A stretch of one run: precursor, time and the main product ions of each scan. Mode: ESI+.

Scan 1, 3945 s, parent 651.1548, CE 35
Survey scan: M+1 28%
271.0591 100
272.0331 97
312.9240 1
314.0280 1
344.9034 1
351.3547 1
403.0975 3
404.2606 2
433.3535 3
434.1788 5
475.2094 2
476.3005 2
502.1877 1
519.2295 39
520.2164 88
563.4730 2
565.2289 2
566.0961 9
608.2284 3
633.5332 2
634.2889 2

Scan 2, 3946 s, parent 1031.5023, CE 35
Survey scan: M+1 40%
497.0608 1
555.4113 1
557.6005 1
559.7834 1
591.3024 19
592.0493 3
617.6348 2
703.5399 2
721.2845 1
738.3255 2
739.3826 67
763.1896 1
781.5094 3
787.3870 3
793.1484 2
793.7834 2
847.2996 2
851.3801 8
869.2469 100
883.6454 2
901.3667 50
902.4175 1
911.5267 1
947.3186 2
955.4279 4
959.7362 1
977.3151 2
995.4712 2
1006.1675 1
1013.4358 1

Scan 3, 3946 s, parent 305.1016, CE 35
202.9474 100
287.1466 1

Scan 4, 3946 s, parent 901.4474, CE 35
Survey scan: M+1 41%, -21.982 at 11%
599.5634 1
617.2604 10
631.3824 2
649.3107 17
703.4759 1
721.2642 8
739.3054 100
763.4164 3
781.2870 3
811.2401 2
829.3416 2
847.6537 3
865.3815 5
883.4059 3

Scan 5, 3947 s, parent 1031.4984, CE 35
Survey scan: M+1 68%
469.1636 1
559.4924 3
591.4158 22
592.4668 1
617.4525 4
671.1320 1
683.2490 2
717.5673 2
721.3713 1
739.2828 88
740.1365 2
753.3375 3
763.7124 1
775.3914 2
779.4096 2
781.2726 2
793.5100 4
797.3903 2
805.5352 4
847.4371 4
851.3734 10
865.6179 1
869.3995 100
883.4452 2
901.3082 56
902.1935 2
955.3478 5
977.1064 2
995.4728 2
1013.5881 1

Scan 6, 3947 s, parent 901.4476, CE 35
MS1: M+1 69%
599.4393 1
615.4099 2
617.4471 8
631.3731 3
649.3642 18
659.3351 2
703.3206 2
721.3299 9
739.2759 100
745.4274 2
763.3171 4
781.5689 3
811.3366 1
829.3745 2
847.4135 5
865.3295 4
883.3239 4

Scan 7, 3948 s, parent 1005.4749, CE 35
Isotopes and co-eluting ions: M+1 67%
443.1815 1
592.2373 1
593.2233 3
609.1979 1
677.5209 2
678.3915 6
695.4240 14
696.4313 43
714.3993 4
732.4623 3
744.3492 1
767.5624 1
768.4265 3
771.1596 1
780.2534 1
808.2419 3
825.4081 3
826.3340 17
843.5441 22
844.4039 100
857.4573 3
858.3140 5
876.5032 1
886.4227 1
922.2916 1
930.4277 1
967.7079 1
988.3383 7

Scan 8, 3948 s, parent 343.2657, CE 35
136.9917 1
213.0489 1
240.2448 5
247.1792 1
282.2257 2
301.1510 1
307.1531 4
315.3345 8
325.2506 100
326.2372 1

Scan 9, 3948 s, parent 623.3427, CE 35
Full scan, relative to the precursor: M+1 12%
211.2394 6
214.2459 3
240.0623 3
269.1530 5
275.1314 4
287.0806 3
321.9178 7
323.2031 3
331.0766 6
337.1309 3
339.2367 6
355.0054 2
363.2728 4
395.1652 3
402.7391 2
409.1410 2
411.2379 4
421.4617 3
449.4899 2
458.3561 2
461.3173 17
491.2848 3
495.4734 3
503.2482 4
508.5875 3
517.7032 5
527.6644 7
532.0880 2
533.4427 3
557.1312 4
569.1902 9
577.1105 3
578.6837 6
587.1629 30
605.2347 100
609.7423 3

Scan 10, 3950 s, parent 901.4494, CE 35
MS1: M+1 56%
415.1987 1
615.4617 3
617.3054 9
631.4024 2
649.4577 18
703.4750 3
721.2548 12
739.3203 100
763.5128 3
781.6073 2
811.3415 2
817.4487 2
829.3600 2
847.5900 7
865.4070 6
883.4205 5

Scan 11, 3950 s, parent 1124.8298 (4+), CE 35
506.7104 4
534.4495 2
540.9016 2
591.0494 5
597.3644 3
599.9728 6
643.3256 3
644.3829 6
648.1932 3
656.9031 23
657.6748 4
658.8552 3
714.1118 60
714.8976 5
855.8644 2
870.2499 5
918.4323 2
999.6969 2
1023.9811 28
1062.9701 5
1315.4513 3
1331.2067 3
1378.3539 4
1379.5389 20
1380.3916 6
1426.7130 5
1427.6718 4
1429.0397 4
1503.1924 3
1535.2283 100
1536.0846 97
1536.8868 9
1568.2783 3
1592.1157 9
1593.0011 9
1650.0355 5

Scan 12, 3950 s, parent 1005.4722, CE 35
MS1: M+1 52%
344.3881 2
592.1008 3
645.5836 1
677.6405 2
678.5461 2
679.5336 1
695.5594 12
696.3649 41
714.2068 1
723.0347 2
768.3629 2
781.0416 2
808.4255 1
809.0542 1
825.2472 2
826.3584 20
843.2341 20
844.3740 100
858.2328 7
886.3442 2
930.5533 2
948.6359 1
988.1056 8

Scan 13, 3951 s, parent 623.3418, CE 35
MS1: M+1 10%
199.1174 3
234.9533 5
257.2147 4
267.1078 4
283.1468 6
338.3883 3
340.3625 4
371.4291 3
377.3510 4
391.2208 2
395.2411 4
411.2255 3
425.0842 3
433.3079 3
443.3705 4
461.2012 12
467.0310 3
469.3987 4
479.2462 4
485.4263 4
493.2219 6
509.3722 5
519.2878 2
524.7523 3
543.1811 3
545.6832 6
551.4530 4
556.9697 3
568.3400 3
569.4009 5
575.2427 4
587.3212 31
596.4168 4
605.2221 100
606.3198 5
607.5432 3

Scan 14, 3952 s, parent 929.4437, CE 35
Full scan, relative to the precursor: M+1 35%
643.3075 1
645.3974 8
659.2869 1
677.4413 18
731.3933 3
749.3118 10
766.7975 9
767.4221 100
791.4622 4
809.2930 2
839.2672 1
857.5267 1
875.4525 5
893.4717 6
911.3792 2

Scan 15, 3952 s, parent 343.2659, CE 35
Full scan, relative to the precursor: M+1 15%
108.9814 2
173.1016 1
240.2362 2
247.2146 2
307.3135 6
314.3741 22
325.2838 100
326.0908 2

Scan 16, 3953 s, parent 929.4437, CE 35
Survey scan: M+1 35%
625.6333 1
645.3514 1
646.3978 8
677.5966 8
678.4625 10
688.3715 1
696.1915 1
732.4016 5
749.4125 2
750.3896 13
766.6664 3
767.4998 25
768.2975 100
774.4044 1
791.9393 3
792.5743 3
806.4825 1
810.4803 2
836.8896 1
837.5104 2
846.1203 1
858.2995 2
876.2851 4
894.3914 7
912.4228 3

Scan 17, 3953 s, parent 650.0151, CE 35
221.8998 11
271.1963 64
271.8290 13
281.2793 17
313.3317 11
360.1636 11
378.9467 12
395.3474 19
437.2390 12
443.3430 34
450.8822 16
457.5544 17
463.4986 20
473.6973 35
508.4393 14
511.4960 19
542.0896 11
545.5398 22
554.1121 13
557.2917 11
575.4302 33
577.4008 14
591.3630 16
596.9255 12
604.0612 28
605.2772 25
610.3962 21
613.6910 11
617.2362 40
620.7563 12
621.6296 11
625.5507 34
631.2717 100
632.2283 63
632.9261 11
640.9865 14

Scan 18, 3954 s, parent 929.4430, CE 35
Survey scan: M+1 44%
643.4903 1
645.4093 7
659.3482 1
677.3552 16
731.4526 2
749.3528 8
767.2664 100
791.4990 2
809.1855 2
857.3600 1
875.4388 5
893.4345 5
911.4039 2

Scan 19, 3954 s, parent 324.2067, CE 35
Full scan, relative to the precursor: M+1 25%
212.1243 3
268.1438 100

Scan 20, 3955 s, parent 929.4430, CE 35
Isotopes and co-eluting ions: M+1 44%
645.3990 1
646.4413 3
677.5713 6
678.4853 14
732.4349 1
750.2408 9
767.1528 14
768.2435 100
788.3494 1
792.2208 2
810.3773 1
858.4189 2
876.4349 6
894.2719 3
912.4056 3

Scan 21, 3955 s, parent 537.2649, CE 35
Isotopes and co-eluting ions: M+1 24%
251.1369 2
309.3622 1
327.3513 1
355.2451 8
371.1177 1
373.2913 100
391.3577 4
519.3232 4

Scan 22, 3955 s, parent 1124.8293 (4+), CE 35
440.1205 3
634.4958 5
647.8552 4
648.4570 5
657.3490 11
658.0476 10
691.3951 4
704.8325 6
706.1429 3
713.4373 18
714.3527 30
737.4016 3
746.3716 4
869.6836 7
870.3826 4
881.3582 3
963.4131 4
1023.5703 6
1024.2612 22
1061.8748 3
1199.6516 3
1379.3129 4
1379.9227 13
1426.5211 11
1427.7633 5
1428.7708 5
1429.8741 3
1486.9065 4
1503.1383 5
1535.0042 70
1535.7496 100
1536.4401 32
1590.9890 4
1592.0643 10
1592.8757 5
1593.6964 4

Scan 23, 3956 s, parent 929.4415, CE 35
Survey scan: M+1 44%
645.2935 8
659.3978 1
677.4418 16
731.2315 1
749.4288 9
767.2957 100
791.4138 3
809.3998 2
857.2839 2
875.3492 6
893.4313 4
911.3570 2

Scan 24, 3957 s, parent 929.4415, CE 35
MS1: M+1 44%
644.6594 1
645.4924 2
646.5047 6
660.3358 1
677.3273 6
678.4549 13
732.4926 1
749.3568 3
750.3713 9
767.3007 16
768.4162 100
792.3756 3
810.0253 2
876.3271 6
894.4905 4
912.2514 1

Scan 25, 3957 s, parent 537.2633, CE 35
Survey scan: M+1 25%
215.0625 1
233.1797 1
267.2003 1
327.3290 3
355.2439 7
373.3204 100
391.2695 6
491.1473 1
519.3240 4

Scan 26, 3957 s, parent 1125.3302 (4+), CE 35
534.2631 3
599.8136 3
602.0709 3
648.3406 3
655.2833 3
656.9968 27
657.9388 5
704.5460 4
705.2125 5
714.0450 51
715.0333 10
725.0676 3
745.8068 5
809.5233 4
870.2416 4
980.3777 2
1023.8574 56
1024.9786 8
1061.3796 5
1062.2043 6
1312.6536 3
1379.0463 11
1394.3573 3
1426.3817 9
1427.6442 9
1428.7235 6
1486.4874 6
1534.0822 5
1534.8601 50
1535.5681 100
1536.2568 31
1536.9626 9
1569.6761 3
1592.1732 6
1592.9115 3
1650.5082 3

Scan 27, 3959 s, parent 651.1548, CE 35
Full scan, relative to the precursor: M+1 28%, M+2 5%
271.0746 100
403.0776 2
433.1030 4
475.0328 3
501.1776 1
519.1381 60
565.1468 4
633.1449 2

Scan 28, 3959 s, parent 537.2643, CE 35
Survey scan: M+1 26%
215.2433 1
233.2601 1
251.1005 1
281.3494 1
355.2649 9
373.2825 100
391.3617 6
491.1492 1
519.2148 4

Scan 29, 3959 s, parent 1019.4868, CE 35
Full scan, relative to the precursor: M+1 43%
292.9497 3
311.0793 46
369.3744 3
401.4111 3
419.2388 4
443.4278 3
455.2375 4
461.4643 9
471.7568 5
493.5081 3
529.5109 14
542.9953 3
607.6630 3
612.8759 6
691.4028 5
709.1073 13
709.7707 17
727.0546 20
763.7294 3
771.2013 5
785.1930 8
821.3820 25
838.7812 3
839.4053 55
853.6149 6
856.5513 16
857.3257 100
871.2887 13
889.2155 39
908.8853 3
925.4529 5
943.4537 11
958.9457 6
983.4247 9
990.1204 3
1001.2090 37

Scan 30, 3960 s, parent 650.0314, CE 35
254.0535 11
255.2356 38
268.3018 13
271.0967 59
299.1503 14
301.0708 40
329.8720 11
341.3094 13
345.3913 20
347.1835 10
361.0864 15
402.1176 19
421.4200 10
448.2468 14
460.3213 14
467.3011 34
482.3596 12
487.3834 11
496.8341 14
513.2203 12
525.3168 16
549.5583 23
573.4543 25
575.3772 11
599.1578 13
603.3245 54
605.5178 23
609.0380 10
613.4141 11
616.3348 27
617.2973 28
619.2695 15
631.1970 100
632.3066 27
633.2761 19
640.2921 16

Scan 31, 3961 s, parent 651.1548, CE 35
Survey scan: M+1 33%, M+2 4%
271.0239 100
313.0608 1
403.1824 2
433.0928 5
475.2158 3
519.0988 60
565.1661 6
633.0960 1

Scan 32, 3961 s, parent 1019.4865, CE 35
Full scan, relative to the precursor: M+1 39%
311.0117 37
342.9839 3
353.1302 6
361.1512 3
455.0712 7
461.4070 4
479.0858 6
513.3170 3
529.4182 18
641.1843 3
673.7029 4
691.2679 10
709.3737 7
727.2309 28
734.9645 3
771.3402 4
781.4765 13
785.2716 6
788.3441 3
803.2048 4
821.1740 11
838.0472 3
839.3596 29
845.2662 4
856.5510 5
857.2018 100
871.3046 13
889.2192 32
921.5916 4
933.2878 6
947.0330 3
965.6296 3
970.4863 3
983.1666 11
983.7898 3
1001.2382 31

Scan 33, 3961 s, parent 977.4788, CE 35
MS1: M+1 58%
284.9087 1
487.2147 1
563.4096 2
621.6346 1
649.5648 3
667.3340 60
685.3608 18
733.2551 1
739.4947 3
753.3604 2
779.2304 4
797.4401 9
815.3148 100
829.2004 7
847.2174 8
875.2493 1
901.3810 1
959.3982 6

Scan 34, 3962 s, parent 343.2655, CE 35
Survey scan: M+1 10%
212.9818 3
240.2213 2
247.2775 2
249.2565 1
269.1787 1
282.2227 2
301.1790 1
307.1770 4
314.3276 15
315.3719 4
325.2483 100

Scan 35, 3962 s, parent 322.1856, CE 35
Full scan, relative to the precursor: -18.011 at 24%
101.0657 2
111.1453 13
119.0670 4
144.9103 2
147.0377 9
149.1902 5
151.1498 3
158.0993 4
169.1133 3
171.1748 9
172.1735 2
173.1481 3
178.9082 5
190.1808 3
191.1075 7
200.0094 4
203.0573 2
209.9786 5
212.8933 4
219.9303 4
223.2560 2
229.9321 2
230.9972 2
260.0591 2
262.2196 5
268.8849 2
271.9802 4
275.9944 5
284.8057 2
286.3291 5
287.0110 4
290.1582 4
290.9724 6
303.9794 100
304.9069 13
312.7172 6

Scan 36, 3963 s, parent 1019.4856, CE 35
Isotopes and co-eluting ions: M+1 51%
307.1996 2
311.1134 38
378.8158 2
401.0118 2
419.2167 2
459.2031 2
461.3608 10
511.4475 4
529.4750 9
553.5330 1
623.1042 5
665.5153 6
691.2626 6
709.4512 21
727.2770 16
753.2882 1
763.4249 3
765.3879 2
771.3806 2
775.3456 2
781.5825 5
813.4056 3
815.2727 2
821.3356 8
826.9298 2
839.3287 30
853.3369 5
857.3468 100
871.2242 1
889.2842 19
907.1665 2
938.8267 2
942.9520 3
943.6842 3
983.2161 10
1001.3844 32

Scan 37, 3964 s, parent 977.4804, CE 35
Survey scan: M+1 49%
310.9322 1
417.1409 1
487.2385 1
565.3118 1
649.3497 4
667.3167 49
668.7401 1
685.3957 15
739.4498 2
797.3360 12
815.4090 100
829.3218 8
847.3985 6
901.4412 3
923.3830 2
958.9681 1
959.5882 6

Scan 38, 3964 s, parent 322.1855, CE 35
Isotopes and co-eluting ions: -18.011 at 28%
99.0538 12
111.0182 18
125.9823 3
132.9440 3
139.0869 3
149.9099 7
164.0218 6
168.8478 9
182.1388 4
184.8531 3
190.9962 6
196.1381 4
202.1177 4
203.1722 4
207.0885 4
221.0325 3
241.0631 7
244.3069 3
247.8424 3
249.8796 3
258.1804 3
259.1442 3
263.2586 3
266.1077 6
269.1873 5
275.8203 25
277.3134 7
280.7721 10
286.6914 13
292.3647 3
294.1214 9
295.1950 13
303.0735 6
304.1369 100
305.2637 14
307.9654 9

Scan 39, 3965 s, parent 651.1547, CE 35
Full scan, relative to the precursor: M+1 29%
271.0929 96
272.0995 100
313.2651 1
314.0901 2
368.1927 2
403.1899 1
404.2472 3
432.9426 3
434.1339 6
476.2374 3
519.0676 32
520.1062 90
566.0655 12
573.4402 1
607.7244 2
633.7750 1
634.5108 3

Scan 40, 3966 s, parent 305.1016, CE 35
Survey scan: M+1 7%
203.0912 100
287.1086 2

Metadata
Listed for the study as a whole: Petroselinum crispum, blank sample
MS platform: LTQ-FT (Thermo Fisher Scientific)
Sample: organism: Petroselinum crispum; treatment: greenhouse grown, 15N labeled; tissue: shoot; cultivar: Paramount
Dataset: LC-MS analysis of parsley
